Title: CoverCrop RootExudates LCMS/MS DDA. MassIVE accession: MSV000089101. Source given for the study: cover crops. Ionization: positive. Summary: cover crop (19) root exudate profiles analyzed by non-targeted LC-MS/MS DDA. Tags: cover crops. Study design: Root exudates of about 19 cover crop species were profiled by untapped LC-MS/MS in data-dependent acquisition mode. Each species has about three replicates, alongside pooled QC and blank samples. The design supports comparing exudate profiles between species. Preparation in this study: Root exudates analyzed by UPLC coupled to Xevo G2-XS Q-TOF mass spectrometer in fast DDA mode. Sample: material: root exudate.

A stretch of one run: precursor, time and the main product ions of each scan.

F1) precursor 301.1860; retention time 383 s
91.0548: 30 / 105.0712: 20
117.0723: 19 / 119.0861: 100
131.0851: 23 / 143.0860: 19
145.1006: 25 / 147.1192: 28
227.1806: 28 / 259.0728: 59

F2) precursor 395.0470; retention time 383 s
96.0591: 12 / 165.0305: 10
214.1388: 10 / 219.1061: 9
238.0984: 12 / 260.1996: 13
283.1335: 12 / 284.1152: 14
355.1854: 100 / 355.1988: 62

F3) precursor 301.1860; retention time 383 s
91.0566: 27 / 119.0867: 100
131.0854: 30 / 145.1015: 22
183.1217: 27 / 185.1313: 25
197.1339: 23 / 227.1852: 28
259.0687: 45 / 259.0798: 49

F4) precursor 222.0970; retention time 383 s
165.0699: 10 / 166.0797: 6
191.0730: 7 / 206.0942: 13
206.1036: 7 / 207.1051: 100
208.1100: 9

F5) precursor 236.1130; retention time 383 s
105.0682: 5 / 128.0673: 4
180.1028: 4 / 206.1005: 5
220.1122: 17 / 221.1207: 100
222.1252: 22 / 234.1270: 5

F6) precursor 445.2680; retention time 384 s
119.0847: 16 / 120.0431: 20
291.0714: 17 / 313.2053: 20
391.2624: 14 / 405.1996: 15
409.2764: 100 / 427.2851: 57
428.2957: 17 / 445.2747: 21

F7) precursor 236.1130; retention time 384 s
129.0660: 4 / 195.1012: 5
206.0992: 7 / 207.0972: 7
220.1142: 20 / 221.1143: 28
221.1254: 100 / 222.1243: 17
234.1356: 5

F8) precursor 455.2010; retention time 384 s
171.1071: 8 / 172.1127: 6
211.0946: 100 / 212.0929: 5
245.1409: 21 / 267.1224: 80
268.1202: 8 / 356.1917: 4
373.1829: 6 / 381.1962: 5

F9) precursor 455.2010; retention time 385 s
125.0951: 6 / 171.1086: 12
211.0921: 56 / 211.1064: 26
212.1123: 8 / 267.1223: 100
267.1380: 24 / 334.2555: 7
334.2958: 6 / 396.2406: 6

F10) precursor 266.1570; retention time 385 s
119.0914: 36 / 170.1005: 66
181.0965: 38 / 194.0999: 41
210.1309: 42 / 222.1258: 100
223.1392: 99 / 224.1409: 55
237.1531: 55 / 251.1700: 61

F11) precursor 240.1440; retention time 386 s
159.0234: 17 / 171.0953: 12
182.0995: 16 / 198.1230: 13
210.1320: 100 / 211.1375: 23
212.1454: 16 / 224.1440: 33
225.1506: 45 / 240.1462: 10

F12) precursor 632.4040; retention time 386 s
133.0858: 29 / 139.1128: 16
183.1389: 100 / 184.1424: 15
201.1534: 18 / 245.1751: 19
289.2020: 14 / 333.2332: 15
597.3797: 14 / 597.4048: 19

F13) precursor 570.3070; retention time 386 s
227.1541: 57 / 254.1417: 55
397.1172: 65 / 398.6859: 49
408.2081: 62 / 415.1729: 79
529.2898: 100 / 548.8865: 54
567.7877: 63 / 570.3091: 80

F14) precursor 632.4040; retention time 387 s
89.0620: 11 / 121.0996: 10
133.0830: 12 / 133.0912: 11
139.1114: 20 / 183.1397: 100
201.1497: 16 / 245.1748: 31
289.2046: 12 / 597.3760: 9

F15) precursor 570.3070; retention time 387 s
71.0502: 43 / 125.0952: 35
133.0867: 38 / 166.0957: 66
173.1234: 40 / 422.6954: 38
466.3146: 34 / 470.3667: 54
551.2968: 31 / 570.3091: 100

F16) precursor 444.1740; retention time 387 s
119.0911: 15 / 228.1441: 25
257.1477: 14 / 285.1888: 18
299.1630: 22 / 391.2596: 14
408.2570: 17 / 409.2729: 100
427.2802: 35 / 427.2996: 56

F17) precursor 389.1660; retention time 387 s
122.1056: 7 / 126.0557: 10
132.0347: 6 / 139.1010: 7
172.0641: 6 / 221.1012: 6
327.1928: 12 / 371.1580: 7
371.1855: 100 / 372.1871: 11

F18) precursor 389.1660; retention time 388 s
130.0542: 9 / 159.0893: 9
167.0719: 8 / 172.0618: 13
172.0679: 8 / 343.1988: 14
348.1927: 12 / 349.2139: 9
371.1844: 100 / 372.1865: 30

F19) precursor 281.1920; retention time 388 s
72.0467: 4 / 82.0289: 4
83.0865: 3 / 100.0398: 100
101.0439: 3 / 151.1169: 3
182.1184: 70 / 183.1158: 5
183.1267: 8 / 263.1599: 2

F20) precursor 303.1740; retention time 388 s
95.0884: 54 / 123.1131: 48
135.1280: 55 / 194.0925: 46
211.1606: 100 / 219.1340: 46
221.0519: 63 / 241.1715: 46
255.0773: 39 / 286.2536: 64

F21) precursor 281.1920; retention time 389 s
72.0466: 9 / 82.0355: 2
83.0850: 3 / 83.0908: 7
100.0401: 100 / 101.0432: 5
182.1194: 50 / 183.1257: 3

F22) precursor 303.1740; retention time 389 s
119.0860: 38 / 202.1734: 35
215.1071: 39 / 221.0655: 63
244.1392: 39 / 260.2026: 47
263.0236: 100 / 285.1586: 44
285.2522: 65 / 286.2632: 36

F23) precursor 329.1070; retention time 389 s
123.1155: 57 / 139.0376: 51
159.0882: 51 / 168.0613: 60
178.1278: 100 / 201.0085: 79
229.0838: 91 / 239.1051: 60
255.1993: 60 / 300.1769: 60

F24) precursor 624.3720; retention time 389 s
120.0452: 100 / 138.0551: 63
138.0621: 21 / 223.1687: 11
451.3158: 12 / 469.3322: 51
470.3297: 9 / 484.3228: 24
487.3431: 50 / 488.3502: 11

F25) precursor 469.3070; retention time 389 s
145.1080: 53 / 147.1202: 49
187.1513: 82 / 205.1594: 100
213.1257: 59 / 231.1379: 67
421.3174: 57 / 433.3148: 63
451.3146: 79 / 451.3347: 53

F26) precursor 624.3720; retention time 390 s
120.0453: 100 / 138.0533: 34
138.0606: 39 / 205.1585: 14
469.3330: 52 / 484.3109: 13
484.3326: 14 / 487.3332: 22
487.3500: 22 / 606.3641: 16

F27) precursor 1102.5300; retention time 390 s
469.3460: 100 / 552.2333: 91
558.8557: 75 / 591.1500: 100
681.6227: 93 / 795.4119: 75
819.8092: 80 / 909.7251: 91
963.4393: 77 / 1093.5168: 84

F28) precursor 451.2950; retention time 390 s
105.0748: 38 / 119.0860: 52
132.0146: 44 / 133.1007: 46
135.1174: 38 / 205.1599: 100
213.1257: 55 / 223.1512: 51
363.1653: 39 / 433.3040: 44

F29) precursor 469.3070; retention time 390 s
133.1024: 49 / 145.1024: 56
175.1542: 41 / 187.1528: 81
205.1605: 100 / 231.1378: 37
421.3034: 38 / 428.2066: 33
451.3235: 84 / 452.3368: 33

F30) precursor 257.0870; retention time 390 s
91.0556: 100 / 105.0384: 35
111.0837: 27 / 128.0617: 30
129.0717: 53 / 131.0878: 53
141.0713: 29 / 143.0867: 29
155.0859: 86 / 183.1194: 46

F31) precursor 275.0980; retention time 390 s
91.0554: 61 / 93.0707: 15
105.0333: 100 / 105.0717: 29
111.0810: 32 / 123.0810: 17
143.0824: 15 / 155.0874: 29
157.1011: 16 / 183.1143: 21

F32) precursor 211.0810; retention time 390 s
115.0539: 38 / 129.0711: 28
141.0736: 28 / 153.0740: 44
155.0913: 51 / 167.0853: 26
168.0950: 35 / 178.0784: 83
181.0667: 100 / 196.0895: 27

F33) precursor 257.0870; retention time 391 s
91.0537: 100 / 91.0595: 31
105.0330: 30 / 111.0786: 30
111.0887: 33 / 115.0547: 41
128.0628: 36 / 143.0888: 34
155.0868: 98 / 183.1172: 50

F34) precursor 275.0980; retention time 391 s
79.0570: 21 / 91.0555: 100
105.0319: 81 / 105.0401: 65
111.0779: 25 / 111.0850: 58
155.0834: 30 / 168.0965: 20
183.1170: 50 / 211.1168: 24

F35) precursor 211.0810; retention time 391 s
141.0715: 25 / 152.0644: 26
153.0706: 26 / 155.0853: 100
165.0716: 28 / 167.0972: 35
168.0939: 21 / 178.0786: 62
181.0651: 33 / 196.0950: 21

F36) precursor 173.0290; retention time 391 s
77.0445: 3 / 91.0550: 13
115.0549: 85 / 116.0607: 13
117.0684: 7 / 126.0523: 6
127.0550: 100 / 128.0590: 10
129.0693: 4 / 144.0616: 4

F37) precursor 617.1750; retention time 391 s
211.0741: 13 / 224.0752: 14
315.1044: 26 / 332.0947: 26
462.1350: 100 / 463.1373: 16
480.1478: 65 / 481.1447: 15
599.1848: 34 / 600.1743: 14

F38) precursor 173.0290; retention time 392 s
91.0550: 18 / 115.0546: 76
116.0548: 4 / 116.0631: 11
117.0683: 6 / 126.0464: 7
127.0545: 100 / 128.0589: 11
128.0686: 6 / 131.0499: 5

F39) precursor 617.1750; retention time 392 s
211.0733: 14 / 328.1012: 18
332.0930: 29 / 356.0963: 13
462.1358: 100 / 463.1376: 31
480.1475: 64 / 481.1440: 12
599.1811: 32 / 600.1860: 11

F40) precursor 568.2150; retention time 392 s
248.0546: 7 / 257.0612: 49
286.1217: 13 / 308.1166: 16
308.1283: 7 / 367.1399: 9
367.1584: 16 / 389.1482: 100
390.1388: 8 / 390.1537: 9

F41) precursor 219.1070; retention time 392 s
91.0544: 50 / 105.0707: 100
107.0854: 50 / 119.0896: 46
128.0664: 44 / 129.0698: 50
131.0855: 89 / 142.0729: 41
143.0870: 62 / 145.1012: 54

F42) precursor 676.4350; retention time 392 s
89.0601: 19 / 133.0806: 15
133.0881: 39 / 177.1148: 29
183.1385: 100 / 201.1491: 34
245.1783: 65 / 289.1948: 14
391.1157: 14 / 641.4125: 16

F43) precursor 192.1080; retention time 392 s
68.9816: 6 / 91.0562: 100
92.0568: 4 / 92.0626: 5
105.0745: 7 / 110.0100: 9
119.0502: 67 / 122.0473: 7
151.0548: 19 / 151.0635: 5

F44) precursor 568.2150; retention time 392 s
257.0584: 49 / 261.0255: 7
286.1272: 25 / 308.1171: 14
367.1493: 25 / 367.6587: 9
389.1469: 100 / 390.1474: 16
390.6531: 7 / 393.0753: 7

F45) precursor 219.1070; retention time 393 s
105.0727: 65 / 117.0685: 45
129.0696: 33 / 131.0857: 100
131.0950: 31 / 133.0971: 37
144.0937: 29 / 145.0625: 27
145.1045: 32 / 159.0960: 26

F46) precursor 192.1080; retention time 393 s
68.9859: 8 / 91.0556: 87
91.0625: 22 / 93.0555: 9
113.0443: 13 / 119.0488: 100
128.0658: 11 / 151.0570: 28
165.0669: 16 / 178.0830: 18

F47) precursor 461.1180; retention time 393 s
149.0214: 5 / 166.0405: 3
207.0648: 20 / 229.0434: 3
237.0792: 4 / 265.1080: 100
266.1111: 12 / 297.1836: 3
374.2137: 4 / 443.2901: 3

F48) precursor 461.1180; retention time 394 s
109.1037: 4 / 149.0290: 5
189.0505: 5 / 189.0590: 4
207.0693: 17 / 229.0597: 6
237.0722: 8 / 265.1086: 100
266.1120: 11 / 301.1922: 4

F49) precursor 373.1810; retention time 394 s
149.0971: 23 / 156.0755: 16
196.0536: 16 / 217.1163: 26
222.0752: 24 / 231.0788: 21
314.2403: 20 / 316.1934: 16
318.0729: 17 / 333.1611: 100

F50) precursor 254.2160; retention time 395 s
95.0887: 19 / 109.1010: 75
109.1076: 23 / 110.1083: 17
154.1589: 27 / 172.1696: 100
210.1280: 15 / 224.1494: 58
225.1520: 19 / 239.1669: 66

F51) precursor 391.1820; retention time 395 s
137.1339: 52 / 173.1361: 50
233.1275: 72 / 277.1454: 57
292.1154: 56 / 304.1946: 75
351.1757: 49 / 373.1989: 100
373.2148: 57 / 391.1790: 65

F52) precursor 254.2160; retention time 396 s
83.0868: 14 / 95.0883: 17
100.1127: 34 / 109.1016: 100
172.1687: 21 / 210.1273: 15
211.1309: 13 / 224.1446: 17
225.1501: 20 / 239.1674: 20

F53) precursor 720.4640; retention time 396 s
133.0863: 32 / 133.0948: 17
139.1127: 17 / 183.1393: 100
333.2275: 20 / 602.3918: 17
620.3827: 21 / 685.4282: 19
685.4521: 16 / 720.4647: 35

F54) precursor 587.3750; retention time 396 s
205.1615: 19 / 223.1680: 9
433.3060: 8 / 441.3344: 7
451.3239: 23 / 452.3215: 6
469.3322: 100 / 470.3347: 22
487.3413: 41 / 488.3521: 16

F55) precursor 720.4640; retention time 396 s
89.0636: 34 / 133.0843: 47
183.1358: 100 / 183.1444: 81
245.1750: 48 / 289.1978: 28
603.3833: 26 / 620.3984: 46
685.4395: 55 / 686.4586: 25

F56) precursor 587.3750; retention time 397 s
205.1598: 14 / 223.1709: 16
231.1389: 8 / 441.3371: 6
451.3201: 17 / 469.3320: 100
470.3242: 9 / 470.3392: 25
487.3410: 50 / 488.3450: 12

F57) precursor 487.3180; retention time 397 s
187.1503: 27 / 205.1636: 47
223.1709: 35 / 231.1331: 22
231.1466: 16 / 409.3057: 28
433.3101: 18 / 451.3230: 44
469.3355: 100 / 470.3384: 24

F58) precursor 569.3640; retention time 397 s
205.1608: 22 / 223.1694: 22
231.1359: 7 / 231.1471: 5
249.1860: 5 / 433.3075: 5
451.3259: 15 / 452.3221: 5
469.3321: 100 / 470.3357: 22

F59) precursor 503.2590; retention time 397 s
113.0631: 28 / 281.1672: 31
293.1921: 35 / 311.2029: 100
405.2377: 50 / 423.2583: 62
427.2276: 36 / 467.2610: 49
485.2776: 84 / 503.2595: 53

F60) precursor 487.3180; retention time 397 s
175.1533: 18 / 185.1336: 22
187.1489: 25 / 205.1565: 38
205.1655: 21 / 223.1659: 17
231.1444: 20 / 451.3216: 49
469.3324: 100 / 470.3356: 28

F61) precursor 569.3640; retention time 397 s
145.0989: 5 / 187.1459: 6
187.1561: 6 / 205.1601: 28
223.1732: 17 / 231.1391: 14
433.3138: 6 / 451.3247: 22
469.3322: 100 / 470.3379: 30

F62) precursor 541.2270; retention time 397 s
193.9946: 50 / 298.1610: 97
301.1588: 52 / 318.1509: 61
341.1627: 64 / 424.1466: 48
441.7998: 100 / 484.7564: 55
509.8926: 55 / 524.2743: 59

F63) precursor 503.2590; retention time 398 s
113.0589: 22 / 205.1263: 29
221.1688: 32 / 281.1682: 22
293.1907: 35 / 311.1958: 61
311.2064: 100 / 405.2500: 52
423.2529: 38 / 485.2732: 82

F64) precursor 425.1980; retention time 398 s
113.0636: 72 / 117.0944: 90
163.1148: 66 / 311.2109: 60
314.1469: 69 / 367.1897: 63
378.2170: 81 / 385.1645: 100
385.2342: 61 / 389.1987: 78

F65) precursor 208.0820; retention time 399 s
84.9602: 100 / 152.0604: 5
165.0623: 8 / 165.0738: 13
166.0766: 5 / 167.0863: 4
191.0820: 4 / 192.0821: 13
193.0894: 67 / 194.0914: 11

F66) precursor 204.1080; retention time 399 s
77.0381: 13 / 77.0466: 9
79.0547: 40 / 79.0609: 27
80.0584: 7 / 83.0828: 7
105.0349: 100 / 117.0677: 8
122.0619: 32 / 122.0695: 12

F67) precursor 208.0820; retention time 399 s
84.9604: 88 / 152.0658: 14
165.0670: 19 / 165.0775: 6
167.0818: 6 / 192.0799: 9
192.0933: 11 / 193.0894: 100
194.0842: 6 / 206.0960: 10

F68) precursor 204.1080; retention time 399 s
77.0369: 15 / 79.0549: 53
83.0874: 17 / 105.0354: 100
122.0592: 17 / 122.0689: 13
157.1021: 30 / 161.0463: 16
163.0556: 26 / 175.0571: 13

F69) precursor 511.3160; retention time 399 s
199.0724: 23 / 232.1189: 21
251.1884: 26 / 322.8813: 27
381.2197: 21 / 429.2250: 28
435.3068: 26 / 493.2539: 44
502.2765: 26 / 511.3102: 100

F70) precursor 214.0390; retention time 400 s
141.0767: 11 / 153.0689: 5
171.0232: 11 / 171.0353: 9
172.0781: 11 / 181.0872: 6
198.0344: 6 / 199.0473: 100
200.0496: 9 / 212.0493: 7

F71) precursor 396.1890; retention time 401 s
112.1298: 5 / 112.9780: 5
149.0625: 7 / 187.1208: 6
199.1061: 6 / 296.2729: 6
355.1564: 5 / 355.1890: 100
356.1892: 13 / 361.2162: 5

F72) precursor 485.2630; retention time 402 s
113.0645: 43 / 133.1066: 36
265.1107: 29 / 307.1586: 56
345.1934: 34 / 363.2054: 32
459.2795: 32 / 467.2851: 46
468.2899: 29 / 485.2594: 100

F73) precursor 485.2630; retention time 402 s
147.1151: 37 / 243.1420: 34
272.0371: 33 / 369.1387: 32
449.4465: 100 / 457.2458: 47
459.2449: 36 / 467.2710: 87
467.2876: 64 / 467.3374: 48

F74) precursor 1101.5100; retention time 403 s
738.9485: 100

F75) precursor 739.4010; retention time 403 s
451.3242: 14 / 469.3316: 10
469.3529: 8 / 473.2593: 5
589.3821: 6 / 601.3690: 12
601.3993: 13 / 619.3777: 10
619.4069: 6 / 739.4098: 100

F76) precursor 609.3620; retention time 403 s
187.1484: 6 / 205.1605: 15
223.1704: 15 / 231.1399: 8
433.3102: 7 / 451.3212: 18
469.3318: 100 / 470.3358: 29
487.3422: 49 / 488.3486: 15

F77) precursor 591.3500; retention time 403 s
187.1482: 6 / 205.1597: 18
223.1699: 15 / 231.1397: 11
433.3120: 7 / 441.3391: 4
451.3215: 15 / 469.3311: 100
470.3349: 26 / 552.2357: 6

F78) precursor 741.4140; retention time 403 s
205.1621: 8 / 223.1713: 7
433.3095: 11 / 451.3219: 21
469.3335: 30 / 583.3660: 8
601.3738: 100 / 602.3795: 26
619.3848: 65 / 620.3881: 24

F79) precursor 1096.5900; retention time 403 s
134.0627: 10 / 152.0716: 38
259.0831: 9 / 453.3338: 8
471.3485: 49 / 472.3539: 22
489.3589: 100 / 490.3477: 11
490.3679: 23 / 621.4047: 22

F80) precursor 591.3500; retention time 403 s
175.1492: 4 / 187.1481: 5
205.1588: 21 / 223.1695: 16
231.1390: 12 / 433.3136: 8
451.3215: 16 / 469.3315: 100
470.3342: 25 / 552.2426: 6

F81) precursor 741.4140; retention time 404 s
205.1599: 6 / 433.3102: 10
451.3210: 26 / 469.3326: 27
470.3360: 6 / 583.3643: 6
601.3743: 100 / 602.3749: 27
619.3844: 65 / 620.3879: 20

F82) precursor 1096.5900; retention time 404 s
152.0713: 42 / 453.3371: 12
453.3568: 9 / 471.3481: 43
472.3495: 14 / 489.3587: 100
490.3623: 36 / 603.3909: 19
621.4028: 18 / 622.4025: 10

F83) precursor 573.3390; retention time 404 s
147.1200: 20 / 205.1557: 15
205.1644: 28 / 410.6972: 28
411.1984: 16 / 451.3211: 34
552.2433: 16 / 552.7443: 100
553.2417: 78 / 553.7451: 20

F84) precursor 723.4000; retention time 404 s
205.1597: 16 / 231.1382: 8
451.3163: 10 / 469.3228: 13
469.3435: 11 / 470.3377: 7
583.3649: 10 / 601.3767: 100
602.3777: 32 / 723.4086: 11

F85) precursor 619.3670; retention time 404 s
231.1337: 40 / 391.3034: 43
393.2813: 41 / 433.3110: 38
451.3292: 64 / 469.3290: 100
470.3437: 40 / 601.3666: 65
601.3900: 58 / 602.3994: 38

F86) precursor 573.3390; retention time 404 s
205.1648: 35 / 351.1696: 43
410.1875: 42 / 410.7062: 30
451.3105: 28 / 451.3258: 55
552.2375: 42 / 552.7287: 100
552.7484: 94 / 553.2398: 81

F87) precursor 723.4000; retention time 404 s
187.1502: 11 / 205.1567: 9
231.1387: 11 / 433.3153: 22
451.3162: 14 / 469.3309: 46
583.3524: 11 / 601.3737: 100
602.3748: 24 / 602.3981: 11

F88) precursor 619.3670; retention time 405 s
203.1535: 62 / 205.1598: 92
433.3116: 71 / 451.3141: 52
469.3328: 100 / 487.3395: 48
583.3621: 49 / 601.3704: 52
601.3900: 56 / 611.3149: 72

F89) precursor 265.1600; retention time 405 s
83.0855: 3 / 101.0364: 100
183.1127: 11 / 209.1170: 2
222.1279: 3 / 251.1554: 2

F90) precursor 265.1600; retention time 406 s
83.0870: 12 / 101.0349: 100
183.1140: 7 / 236.1425: 3
250.1573: 3 / 250.1704: 4
251.1660: 4

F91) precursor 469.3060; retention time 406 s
175.1533: 53 / 187.1475: 53
201.1369: 18 / 205.1591: 100
217.1669: 21 / 223.1673: 45
231.1389: 69 / 433.3141: 26
451.3107: 20 / 451.3259: 63

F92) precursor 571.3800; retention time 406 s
187.1542: 11 / 205.1550: 16
205.1679: 8 / 223.1724: 18
231.1345: 10 / 433.3122: 9
451.3184: 35 / 469.3328: 100
470.3360: 24 / 470.3568: 9

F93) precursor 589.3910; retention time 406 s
205.1594: 13 / 223.1702: 17
231.1421: 15 / 433.3089: 11
451.3228: 31 / 469.3316: 100
470.3304: 23 / 487.3391: 45
487.3652: 7 / 488.3489: 17

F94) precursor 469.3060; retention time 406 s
119.0896: 42 / 175.1484: 39
177.1342: 40 / 187.1481: 56
205.1574: 100 / 223.1708: 40
231.1387: 95 / 231.1503: 49
433.3147: 57 / 451.3106: 87

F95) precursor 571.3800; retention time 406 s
189.1341: 5 / 205.1625: 24
223.1710: 17 / 231.1322: 9
231.1412: 7 / 433.3080: 5
451.3170: 19 / 469.3309: 100
470.3331: 10 / 488.3445: 6

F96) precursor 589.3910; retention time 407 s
187.1546: 12 / 205.1550: 19
205.1676: 13 / 223.1782: 25
451.3263: 49 / 469.3319: 100
470.3376: 28 / 487.3406: 45
487.3638: 18 / 488.3455: 28

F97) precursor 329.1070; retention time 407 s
137.0320: 13 / 161.1418: 15
183.0627: 10 / 223.0880: 18
225.1699: 11 / 265.1215: 20
287.1666: 36 / 288.1761: 100
289.1906: 82 / 312.1614: 15

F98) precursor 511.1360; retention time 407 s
149.0245: 21 / 207.0671: 20
265.1078: 100 / 266.1104: 9
287.0889: 6 / 287.1048: 4

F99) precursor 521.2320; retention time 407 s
173.0611: 100 / 174.0615: 9
335.1823: 12 / 347.1837: 12
415.2073: 15 / 415.2213: 12
427.2185: 31 / 428.2107: 11
429.2725: 10 / 493.2656: 15

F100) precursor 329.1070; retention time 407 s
91.0555: 53 / 175.1515: 91
188.0777: 49 / 193.1280: 61
209.0619: 59 / 220.1349: 59
269.1130: 59 / 288.1800: 100
301.2239: 74 / 311.2552: 95

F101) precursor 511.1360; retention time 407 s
149.0237: 23 / 207.0662: 20
208.0710: 3 / 247.0583: 6
265.1081: 100 / 266.1131: 9
287.0906: 9

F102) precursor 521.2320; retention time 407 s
133.0657: 31 / 173.0606: 100
209.0941: 16 / 347.1832: 38
348.1907: 24 / 373.2050: 19
427.2122: 59 / 481.2927: 16
493.2503: 17 / 493.2626: 33

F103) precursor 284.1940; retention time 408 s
83.0845: 6 / 93.0708: 12
100.1104: 5 / 100.1164: 4
121.0970: 4 / 121.1055: 14
138.1289: 100 / 139.1127: 11
166.1242: 61 / 167.1248: 8

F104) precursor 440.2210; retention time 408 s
109.0669: 66 / 109.0985: 47
127.1141: 69 / 135.1187: 83
203.1410: 45 / 280.2328: 55
355.2356: 50 / 379.3126: 61
423.3663: 68 / 440.2245: 100

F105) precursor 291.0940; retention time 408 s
77.0371: 7 / 105.0336: 100
106.0365: 2 / 109.0663: 5
111.0429: 3 / 173.0584: 30
174.0669: 5 / 178.9801: 3
185.0954: 19 / 245.1180: 3

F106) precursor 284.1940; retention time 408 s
82.0652: 8 / 93.0703: 17
100.1149: 20 / 121.1070: 16
138.1291: 100 / 139.1119: 8
149.1038: 8 / 162.1045: 7
166.1237: 86 / 166.1341: 17

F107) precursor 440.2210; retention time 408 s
59.0491: 64 / 133.1031: 49
209.1181: 45 / 211.1152: 42
277.1585: 40 / 300.1061: 52
315.2424: 52 / 395.2989: 51
423.2535: 44 / 440.2229: 100

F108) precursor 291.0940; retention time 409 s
105.0347: 100 / 106.0383: 7
165.0686: 7 / 173.0583: 30
174.0685: 10 / 185.0974: 26
186.1026: 7 / 205.0114: 7
233.1178: 9 / 245.1171: 7

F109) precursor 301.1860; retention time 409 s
117.0685: 36 / 129.0704: 44
131.0853: 49 / 143.0884: 50
145.1029: 100 / 157.1043: 50
171.1210: 42 / 185.1357: 67
227.1762: 52 / 284.2406: 43

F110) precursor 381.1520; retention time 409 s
83.0524: 13 / 98.0279: 19
123.1258: 12 / 157.0982: 26
169.0978: 12 / 187.1010: 13
259.1738: 10 / 340.1486: 13
341.1657: 22 / 341.2072: 100

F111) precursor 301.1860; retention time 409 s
117.0744: 56 / 119.0853: 100
129.0700: 57 / 131.0860: 56
143.0830: 70 / 145.0992: 79
161.1364: 46 / 171.1173: 68
185.1318: 65 / 227.1842: 64

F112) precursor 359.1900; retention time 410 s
168.0800: 2 / 169.1007: 2
179.1155: 3 / 213.1987: 2
278.1261: 3 / 315.1997: 3
324.1645: 2 / 341.2088: 100
341.2260: 15 / 342.2161: 21

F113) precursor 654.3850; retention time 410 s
134.0603: 47 / 135.0648: 2
152.0712: 100 / 175.1490: 4
205.1572: 3 / 467.3214: 3
485.3255: 6 / 485.3393: 2
636.3957: 6

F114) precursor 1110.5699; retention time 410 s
152.0697: 26 / 485.3244: 15
503.3333: 14 / 635.3835: 10
636.3939: 23 / 637.3935: 10
654.4015: 100 / 655.4006: 34
948.4958: 25 / 949.5067: 15

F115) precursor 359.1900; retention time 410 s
77.0393: 5 / 145.1038: 6
163.0592: 4 / 165.0930: 11
195.1521: 4 / 249.0487: 5
289.0826: 4 / 341.2092: 100
342.2088: 8 / 342.2224: 10

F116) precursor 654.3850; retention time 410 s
134.0587: 39 / 134.0658: 26
135.0667: 6 / 152.0713: 100
153.0724: 3 / 175.1510: 3
205.1543: 2 / 265.1438: 2
485.3307: 5 / 636.3899: 8

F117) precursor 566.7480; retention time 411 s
134.0605: 100 / 135.0582: 8
135.0693: 9 / 152.0683: 39
202.0287: 8 / 212.1401: 7
223.1694: 7 / 225.2163: 15
507.2270: 7 / 527.3055: 9

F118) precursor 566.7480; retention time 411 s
134.0594: 100 / 135.0608: 8
152.0722: 29 / 270.9873: 7
443.0932: 6 / 525.2785: 6
525.3380: 7 / 526.3246: 6
527.2770: 8 / 536.0984: 6
